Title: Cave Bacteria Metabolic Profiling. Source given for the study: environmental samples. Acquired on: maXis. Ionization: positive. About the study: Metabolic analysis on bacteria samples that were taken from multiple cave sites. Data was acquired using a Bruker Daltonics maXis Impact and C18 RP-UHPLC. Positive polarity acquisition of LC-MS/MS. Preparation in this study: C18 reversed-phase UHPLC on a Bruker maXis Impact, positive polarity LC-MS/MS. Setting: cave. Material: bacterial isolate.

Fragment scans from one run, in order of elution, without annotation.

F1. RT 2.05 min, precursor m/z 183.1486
mass,RA
154.910,9
136.011,9
131.972,12
128.054,10
126.968,13
118.941,21
117.983,9
116.972,14
114.968,9
113.963,40
106.052,8
105.035,10
104.059,9
103.960,8
99.976,9
98.971,9
97.968,100
95.979,10
93.043,8
91.058,11
84.959,9
56.945,9

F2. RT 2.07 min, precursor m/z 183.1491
mass,RA
141.952,7
138.075,8
137.001,7
136.952,13
136.081,8
133.065,7
126.968,7
122.064,8
120.011,7
118.942,13
116.970,15
115.054,8
113.962,20
110.991,8
110.071,24
107.956,7
98.968,23
97.967,100
91.054,12
85.971,7
83.062,9
81.967,7

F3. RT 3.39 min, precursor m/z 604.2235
mass,RA
457.169,4
265.095,4
259.092,10
257.090,5
255.110,7
241.079,6
230.100,14
229.153,9
229.097,100
213.121,6
197.128,8
188.070,11
185.078,8
184.076,41
183.091,13
169.134,5
130.063,5

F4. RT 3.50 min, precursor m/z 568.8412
mass,RA
469.252,9
468.248,30
340.205,5
339.204,20
243.138,5
231.118,12
230.115,100
227.122,5
226.120,40
213.088,20
198.125,8
197.129,5
133.061,11
129.102,8

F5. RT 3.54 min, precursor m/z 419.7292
mass,RA
399.203,20
371.210,7
365.220,9
338.227,11
337.225,42
302.152,7
252.136,30
245.130,34
240.171,25
231.117,8
230.115,68
224.139,6
218.138,6
217.134,57
213.088,32
184.152,5
183.150,59
156.086,8
155.082,100
133.061,13
127.087,19
120.081,11

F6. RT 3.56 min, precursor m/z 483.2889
mass,RA
481.263,8
409.244,11
391.235,8
313.151,6
312.191,10
308.197,15
294.181,11
272.160,10
230.115,9
216.143,12
215.140,100
211.145,22
195.114,12
183.150,36
169.133,6
155.082,6
129.102,8
127.087,9
126.091,6
126.056,7
98.061,7
86.096,9

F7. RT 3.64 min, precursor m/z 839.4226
mass,RA
644.336,16
643.332,44
610.344,14
609.341,24
595.326,47
594.326,100
496.276,14
480.211,12
397.210,37
369.212,19
366.223,17
365.219,70
338.227,13
337.223,69
326.208,14
284.125,71
252.135,19
245.129,13
230.114,46
217.134,13
183.150,19
155.081,18

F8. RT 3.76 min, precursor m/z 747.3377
mass,RA
747.338,81
488.282,5
428.212,5
360.190,6
358.115,4
357.111,29
329.117,6
245.168,9
244.166,100
232.065,6
229.155,13
226.155,13
217.132,5
147.113,14
129.101,7

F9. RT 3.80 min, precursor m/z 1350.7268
mass,RA
822.441,5
821.435,9
607.307,9
581.364,5
550.286,12
532.302,5
531.299,26
530.296,100
437.201,10
385.243,10
376.222,8
302.149,11
272.161,5
230.157,10
229.154,83
215.139,11
155.082,6

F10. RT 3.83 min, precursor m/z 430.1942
mass,RA
423.187,34
380.659,71
310.161,51
309.086,38
278.149,36
251.132,34
248.146,35
244.127,36
235.111,45
228.155,38
185.088,47
179.087,34
171.088,42
140.080,43
134.068,35
130.052,34
129.101,64
120.079,49
116.069,100
102.057,39
86.096,34
84.080,49

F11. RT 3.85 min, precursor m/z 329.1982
mass,RA
298.207,8
296.190,14
295.078,8
280.197,10
264.141,9
263.184,9
263.135,41
199.142,79
197.127,14
188.071,8
181.129,11
172.152,9
171.147,100
169.132,25
167.116,13
130.046,8
124.072,9
120.079,42
110.093,9
110.070,15
103.052,11
100.074,9

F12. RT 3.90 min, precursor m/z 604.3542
mass,RA
584.323,12
583.320,34
555.326,6
486.268,7
472.287,12
456.266,9
455.262,23
427.267,12
358.208,8
343.183,6
342.179,25
246.115,12
245.113,100
229.152,7
227.102,9
217.133,13
209.091,5
199.143,10
199.106,7
195.112,8
171.147,29
120.079,15

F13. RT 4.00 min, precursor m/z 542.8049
mass,RA
361.196,17
360.190,70
298.177,17
296.197,32
280.164,13
264.142,29
263.139,100
230.114,42
229.155,28
229.096,20
217.137,11
213.121,13
213.087,17
212.104,11
198.131,11
197.128,37
184.076,12
169.133,35
120.080,24
119.082,11
116.071,18
110.071,11

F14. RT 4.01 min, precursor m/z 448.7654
mass,RA
427.273,34
343.186,34
342.181,60
301.147,39
267.111,34
245.129,80
235.117,46
229.153,59
217.133,81
215.139,34
195.113,55
189.065,34
183.149,33
171.147,72
136.073,33
129.103,33
120.080,100
116.070,99
110.072,45
105.069,33
102.054,40
86.097,49

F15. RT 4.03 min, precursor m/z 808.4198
mass,RA
624.246,27
482.191,29
440.248,37
360.195,42
341.180,27
326.204,56
263.137,29
245.113,48
244.130,35
230.112,100
229.154,62
229.117,38
226.116,29
218.112,33
217.132,32
213.123,44
211.146,43
201.087,35
200.102,43
183.150,27
136.072,33
86.096,28

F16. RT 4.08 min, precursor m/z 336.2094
mass,RA
294.179,7
279.170,6
245.128,9
218.136,5
217.133,22
200.149,5
199.144,23
197.127,6
195.113,26
182.118,13
171.148,48
169.133,8
167.117,15
135.104,4
132.100,12
126.054,14
121.083,11
120.080,100
103.053,13
98.059,11
86.096,6

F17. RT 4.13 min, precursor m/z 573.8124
mass,RA
508.246,11
475.740,11
475.244,38
474.744,71
426.719,16
426.216,31
425.208,26
263.139,15
245.126,23
229.155,34
217.135,26
215.141,11
213.123,12
200.148,12
199.144,40
198.088,21
183.147,12
171.149,100
167.116,14
126.055,18
120.080,30
116.070,16

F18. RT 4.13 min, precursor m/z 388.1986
mass,RA
368.669,39
361.663,45
360.661,26
347.169,30
346.674,40
318.110,27
297.135,42
230.099,26
229.097,32
205.130,100
184.076,55
183.092,48
177.100,28
174.129,100
171.156,29
158.074,26
136.088,29
130.064,26
129.100,42
123.079,30
120.079,53
84.083,38

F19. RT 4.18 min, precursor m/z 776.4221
mass,RA
725.418,17
708.408,7
707.407,7
627.349,7
626.349,10
584.327,13
583.324,26
473.277,11
472.292,8
455.266,12
427.271,7
342.181,11
331.160,11
296.198,10
246.117,8
245.113,100
230.114,26
229.153,7
209.091,9
197.129,17
169.132,10
119.081,10

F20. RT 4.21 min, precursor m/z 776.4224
mass,RA
774.417,11
725.415,20
707.403,15
584.335,11
583.322,31
473.273,23
395.264,10
360.193,10
342.182,15
331.166,11
326.207,12
296.199,24
246.114,10
245.114,100
244.127,16
230.112,27
229.154,26
217.132,12
213.124,15
197.130,22
183.150,11
155.077,10

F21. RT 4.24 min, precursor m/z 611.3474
mass,RA
455.269,34
344.182,35
342.182,55
296.197,43
287.148,29
281.148,30
272.082,28
246.121,28
245.114,100
229.151,30
227.105,64
217.096,41
199.143,54
197.128,57
195.114,63
171.150,36
169.130,42
156.077,36
141.102,28
132.101,28
129.101,40
84.081,51

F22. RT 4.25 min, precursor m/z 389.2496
mass,RA
389.250,100
331.216,4
233.193,6
233.143,5
229.096,17
215.117,4
205.128,10
202.108,4
188.144,4
186.085,4
185.108,5
185.080,5
184.076,32
183.092,8
149.021,10
146.059,4
136.074,6
132.080,7
130.065,6
129.102,5
110.072,5
84.081,6

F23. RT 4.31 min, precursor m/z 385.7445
mass,RA
342.182,12
324.189,9
298.211,28
296.195,16
294.181,11
280.202,13
279.169,14
245.127,14
217.135,33
200.146,15
199.144,100
197.128,36
195.112,25
171.149,82
169.134,16
167.118,16
132.101,19
126.055,13
121.084,11
120.081,92
103.053,12
98.059,23

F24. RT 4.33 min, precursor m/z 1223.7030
mass,RA
1223.701,78
1220.671,22
927.494,100
926.494,88
881.529,28
880.526,94
829.447,28
752.474,44
682.391,34
639.384,24
584.325,29
583.323,57
554.350,25
473.275,33
455.264,36
395.266,41
342.180,43
326.210,41
299.125,25
245.126,29
229.158,28
84.048,28

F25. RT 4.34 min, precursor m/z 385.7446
mass,RA
342.179,11
324.191,13
298.211,20
296.195,16
280.200,10
245.129,16
217.135,19
205.132,23
200.146,16
199.145,87
197.128,25
195.117,22
181.134,15
172.154,10
171.148,96
169.134,46
167.117,12
157.094,12
126.054,23
121.085,17
120.080,100
86.093,18

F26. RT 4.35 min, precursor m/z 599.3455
mass,RA
474.277,31
473.273,100
395.265,22
376.221,44
361.201,22
360.188,35
342.179,26
331.158,26
298.172,23
296.196,73
283.108,29
279.170,38
255.114,24
245.129,52
230.114,53
229.154,40
217.133,54
197.129,77
171.149,22
169.133,35
120.080,39
119.081,49

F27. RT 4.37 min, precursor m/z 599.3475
mass,RA
474.276,29
473.272,100
376.226,44
360.192,36
342.183,38
326.204,26
296.195,58
279.168,36
264.140,34
247.118,33
245.131,40
243.138,46
230.116,74
229.152,40
217.134,28
213.124,33
197.131,71
183.150,29
169.133,68
131.107,29
116.070,37
110.072,34

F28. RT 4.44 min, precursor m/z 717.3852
mass,RA
607.342,18
584.329,21
583.322,37
555.326,18
509.279,23
508.276,49
480.279,16
455.264,27
427.275,21
410.207,20
409.207,62
381.211,37
342.180,22
310.138,16
292.130,14
246.118,20
245.113,100
229.153,21
217.135,14
197.128,20
169.133,35
120.080,18

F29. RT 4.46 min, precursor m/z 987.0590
mass,RA
828.430,10
827.430,18
751.429,7
737.496,5
584.324,9
583.322,28
573.344,6
523.823,7
472.291,7
456.276,6
455.269,15
373.173,9
356.149,6
355.161,5
342.181,15
246.118,20
245.113,100
229.153,6
213.132,5
183.150,8
126.052,5
120.083,5

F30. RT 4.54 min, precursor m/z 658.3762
mass,RA
583.324,33
523.812,17
472.292,20
455.267,23
360.196,22
342.184,27
279.164,17
246.115,16
245.113,100
244.131,18
230.158,23
230.113,24
229.155,32
226.160,17
217.131,19
215.136,24
211.143,29
197.132,20
183.149,25
126.053,20
116.072,20
98.062,17

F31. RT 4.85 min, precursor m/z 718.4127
mass,RA
596.213,7
490.265,7
462.264,6
405.500,6
393.213,8
381.147,9
366.220,16
365.217,28
337.224,9
328.210,8
327.208,24
326.207,100
320.197,8
263.098,7
257.164,6
245.136,6
239.111,6
230.159,8
229.154,33
229.120,8
215.133,6
213.089,7

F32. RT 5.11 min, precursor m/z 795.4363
mass,RA
786.909,12
786.414,14
467.259,13
372.200,12
361.177,12
354.178,11
330.141,14
327.199,21
312.127,13
272.163,16
215.118,26
214.118,77
201.124,15
187.124,24
186.124,100
185.126,10
183.110,12
143.116,15
127.085,13
115.046,11
87.099,10
86.096,16

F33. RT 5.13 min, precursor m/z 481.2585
mass,RA
481.261,100
394.082,8
370.160,8
331.216,12
313.199,7
310.072,8
306.126,8
283.124,8
247.108,9
234.193,10
233.189,8
211.089,9
203.139,8
173.128,9
156.030,8
132.077,8
130.048,12
129.099,10
101.072,9
95.096,9
86.098,8
85.077,9

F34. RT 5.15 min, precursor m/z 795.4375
mass,RA
785.930,14
674.338,18
485.270,18
467.269,20
427.188,14
417.171,15
404.968,15
399.157,19
354.169,17
327.205,19
272.158,24
254.147,18
242.151,19
232.139,30
214.117,79
213.133,14
201.128,20
186.124,100
169.096,15
141.101,16
101.118,15
84.048,15

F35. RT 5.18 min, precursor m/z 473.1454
mass,RA
473.148,100
466.279,11
421.225,11
417.080,23
409.176,18
407.292,11
396.303,12
385.882,12
347.003,11
279.074,11
274.103,11
274.053,11
266.982,18
237.106,13
229.151,11
174.092,11
172.093,15
160.053,11
159.099,12
148.101,11
120.081,17
104.110,12

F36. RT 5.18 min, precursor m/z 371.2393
mass,RA
371.240,100
369.302,13
368.205,10
329.187,22
305.032,10
300.983,8
290.994,9
289.100,10
266.129,16
243.116,8
241.136,8
233.912,9
227.089,8
227.047,9
221.042,9
214.071,9
200.119,8
180.852,8
174.903,8
157.100,8
132.060,9
130.062,11

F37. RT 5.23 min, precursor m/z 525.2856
mass,RA
525.286,100
450.115,8
386.132,8
376.417,7
357.234,7
357.114,8
333.147,7
286.149,8
277.033,10
276.021,7
256.225,8
231.142,7
221.203,8
212.078,7
170.967,10
159.084,7
157.143,9
126.057,7
125.864,7
122.990,9
110.073,8
98.059,8

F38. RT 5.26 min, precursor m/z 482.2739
mass,RA
460.225,41
360.046,39
354.138,38
339.208,38
309.232,62
296.144,41
291.130,38
271.104,41
243.133,49
233.192,45
229.119,41
224.073,37
210.918,54
172.096,53
159.093,100
158.087,46
154.139,48
124.971,38
110.070,59
103.056,61
101.070,100
84.079,40

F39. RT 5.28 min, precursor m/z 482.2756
mass,RA
442.267,44
310.097,61
298.205,38
284.155,43
280.196,42
267.136,46
266.128,72
266.101,34
255.116,36
246.120,38
217.129,42
198.148,69
188.107,66
187.087,52
172.098,46
170.092,39
158.091,80
156.122,37
129.099,54
120.082,48
110.070,46
101.069,100

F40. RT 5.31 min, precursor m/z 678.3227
mass,RA
571.134,14
469.964,15
461.842,15
450.177,21
354.121,33
353.685,15
353.122,100
326.208,26
326.131,29
325.128,51
259.048,18
258.057,21
231.121,15
211.145,59
193.162,14
186.112,18
184.155,16
183.150,34
144.077,14
129.102,19
116.069,30
87.047,15

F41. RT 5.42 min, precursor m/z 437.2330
mass,RA
437.234,100
435.347,9
357.200,10
337.125,12
331.115,9
315.056,10
303.849,10
293.187,11
288.085,9
269.880,9
245.087,8
236.076,9
235.132,11
231.171,8
222.070,10
213.095,9
178.056,10
116.071,10
112.087,9
110.069,11
87.043,10
84.079,10

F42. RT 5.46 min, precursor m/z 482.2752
mass,RA
482.269,81
457.228,43
443.263,39
347.974,37
325.179,43
287.155,44
254.099,40
243.136,100
198.148,55
172.100,50
170.995,43
169.103,46
168.081,45
160.094,40
159.092,64
158.091,43
155.118,45
130.067,48
123.118,82
102.058,39
101.070,87
90.053,58

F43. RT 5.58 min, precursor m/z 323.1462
mass,RA
323.147,78
317.100,23
308.032,82
303.150,15
291.026,15
290.022,100
289.105,18
284.903,13
278.023,89
260.012,64
248.010,14
245.998,23
230.002,32
228.021,12
227.984,17
220.012,17
215.992,13
215.035,23
187.159,13
186.007,17
153.980,14
136.082,13

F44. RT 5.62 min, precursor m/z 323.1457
mass,RA
323.146,89
309.035,19
308.032,100
294.017,12
290.021,72
281.080,14
278.022,80
260.011,75
253.085,11
251.123,22
248.009,25
246.992,13
245.994,28
230.985,10
229.998,22
227.983,34
215.037,16
201.018,23
199.990,14
186.009,15
153.980,17
95.012,10

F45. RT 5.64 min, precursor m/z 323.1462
mass,RA
323.146,86
308.032,79
290.022,100
289.104,13
278.022,65
275.995,10
260.999,19
260.012,45
251.121,19
248.011,20
245.995,22
229.997,10
215.034,14
213.123,11
201.022,13
186.007,22
183.006,17
182.017,10
167.013,11
118.981,9
93.002,11
77.993,10

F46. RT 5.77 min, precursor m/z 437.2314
mass,RA
437.234,100
397.170,11
378.216,14
305.119,12
299.121,11
298.247,24
297.242,80
294.883,10
267.121,10
266.243,29
251.113,15
195.015,9
174.980,11
172.010,10
155.014,9
149.133,16
140.042,10
135.116,10
131.980,10
111.091,10
111.028,10
110.070,14

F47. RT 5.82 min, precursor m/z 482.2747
mass,RA
426.677,44
412.140,40
407.221,45
372.186,41
371.171,41
323.254,48
312.158,54
299.213,45
254.097,63
244.107,45
229.068,58
197.018,67
188.104,39
178.109,44
174.144,42
170.141,52
159.091,78
155.009,100
136.922,41
117.052,58
105.070,42
98.983,71

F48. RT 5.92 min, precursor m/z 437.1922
mass,RA
437.192,100
344.409,2
303.117,5
281.124,3
265.135,5
249.111,3
229.077,3
215.090,3
213.113,4
212.084,3
183.008,3
167.072,3
165.102,3
163.159,3
146.143,3
134.069,3
130.119,3
130.086,6
129.100,3
128.986,3
108.086,3
104.064,3

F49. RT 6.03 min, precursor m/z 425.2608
mass,RA
425.262,100
407.250,23
368.235,13
359.234,11
341.230,17
339.232,17
338.231,34
320.239,12
313.201,11
285.185,12
252.026,11
233.126,11
225.088,18
214.051,12
211.161,12
194.124,12
168.997,13
136.936,12
128.029,24
122.077,13
120.080,13
86.098,15

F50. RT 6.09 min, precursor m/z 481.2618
mass,RA
481.259,100
460.016,7
412.211,7
387.179,8
369.163,8
367.374,7
351.248,8
316.097,8
211.138,17
201.121,7
172.133,8
172.094,15
168.071,8
158.028,10
155.123,8
138.059,7
137.010,8
128.983,11
112.105,7
112.082,8
87.045,10
84.083,8

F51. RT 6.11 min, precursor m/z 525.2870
mass,RA
525.286,100
491.242,6
465.185,7
449.520,5
448.181,10
447.182,11
380.151,6
337.103,6
330.067,6
314.058,8
311.194,8
289.115,8
280.144,9
203.888,5
190.959,6
179.974,6
156.182,6
141.973,6
141.070,6
130.076,5
120.061,6
109.031,6

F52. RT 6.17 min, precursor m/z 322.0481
mass,RA
322.046,62
308.030,89
290.024,70
278.020,100
261.007,12
260.999,12
260.051,12
260.011,98
259.058,11
248.007,11
245.996,37
245.127,10
229.999,30
227.984,33
224.109,12
215.986,13
215.033,20
179.135,10
171.995,11
169.928,11
153.977,11
121.054,10

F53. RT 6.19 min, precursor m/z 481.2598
mass,RA
481.262,100
479.262,6
423.187,12
386.796,6
347.662,7
337.212,6
322.157,13
321.207,8
318.941,8
314.104,6
254.100,13
240.165,7
236.910,6
229.104,7
228.022,7
223.128,7
186.135,8
186.108,9
185.983,6
172.097,9
135.116,7
87.049,8

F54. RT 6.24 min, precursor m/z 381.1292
mass,RA
381.131,100
358.234,10
356.059,10
323.226,10
282.155,15
271.070,12
221.907,11
219.171,12
209.003,10
203.105,11
202.047,11
201.006,10
185.011,10
158.083,11
156.973,10
155.088,10
149.058,11
135.118,11
123.074,10
117.069,10
105.070,13
81.072,13

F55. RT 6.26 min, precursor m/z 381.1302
mass,RA
381.132,100
358.430,12
351.181,12
323.191,10
315.141,14
314.932,10
271.978,10
271.080,10
255.117,11
251.121,10
236.113,11
234.144,12
209.089,11
203.162,10
183.062,12
167.113,12
140.999,10
133.060,10
112.072,11
95.069,15
81.058,10
71.003,10

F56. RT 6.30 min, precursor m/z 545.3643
mass,RA
545.365,100
504.315,5
503.321,8
439.063,5
384.255,5
368.137,4
361.666,4
353.169,4
346.840,4
323.160,6
320.180,5
313.210,4
310.052,4
264.076,5
221.102,4
140.066,4
131.114,4
130.051,4
110.071,4
109.099,5
100.077,4
89.060,4

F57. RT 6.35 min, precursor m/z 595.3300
mass,RA
595.329,26
539.266,11
441.094,11
426.677,10
354.166,12
353.160,100
347.133,11
339.143,15
337.171,10
336.156,32
335.155,99
334.997,10
323.963,10
323.153,21
318.153,17
317.145,49
299.716,12
297.105,10
289.146,10
285.796,10
262.081,17
183.153,11

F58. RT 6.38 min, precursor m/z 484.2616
mass,RA
482.271,61
481.260,100
442.268,19
367.227,16
325.193,15
317.129,16
311.075,20
270.161,22
254.102,16
243.136,17
217.092,29
214.158,16
213.122,22
198.149,30
188.101,21
170.152,22
159.092,26
152.063,18
144.080,42
141.066,28
124.126,16
101.067,23

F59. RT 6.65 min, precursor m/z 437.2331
mass,RA
437.236,100
351.140,7
329.139,7
320.079,7
313.182,6
303.215,7
299.152,7
297.137,6
296.853,7
280.158,8
262.142,7
257.104,6
239.149,8
231.045,7
229.049,7
226.045,6
216.144,7
185.128,7
174.079,7
173.107,7
139.079,11
131.021,8

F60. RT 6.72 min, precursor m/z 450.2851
mass,RA
450.288,9
435.281,39
391.288,24
368.203,8
367.260,9
366.260,100
348.247,17
341.241,10
234.107,8
231.028,25
217.054,11
213.018,27
212.196,8
209.050,11
207.056,8
187.036,9
181.031,9
169.028,9
163.071,10
157.030,11
145.062,9
128.032,16

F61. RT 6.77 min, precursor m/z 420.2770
mass,RA
418.296,8
365.179,10
344.224,18
331.211,10
312.255,21
299.254,23
266.247,13
242.243,14
196.064,44
180.044,9
179.037,100
178.052,18
160.040,16
132.069,8
132.051,12
122.025,21
120.010,28
115.041,12
107.015,23
105.000,11
98.059,8
95.085,13

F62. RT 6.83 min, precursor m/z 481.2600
mass,RA
481.259,100
387.238,6
363.040,6
359.228,5
321.054,6
318.168,5
289.099,5
281.824,7
277.165,6
271.093,6
267.147,6
264.089,6
254.121,7
254.095,8
248.921,6
227.098,6
195.087,5
172.119,6
172.094,10
135.083,6
130.087,10
91.055,6

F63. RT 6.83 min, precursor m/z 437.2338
mass,RA
437.236,100
419.196,11
380.317,19
375.072,11
348.107,11
323.080,11
303.198,12
278.132,13
262.126,13
234.932,11
234.049,13
231.031,12
229.158,11
221.945,12
212.092,12
198.108,13
185.079,12
180.001,11
164.918,14
137.129,12
90.976,12
87.047,13
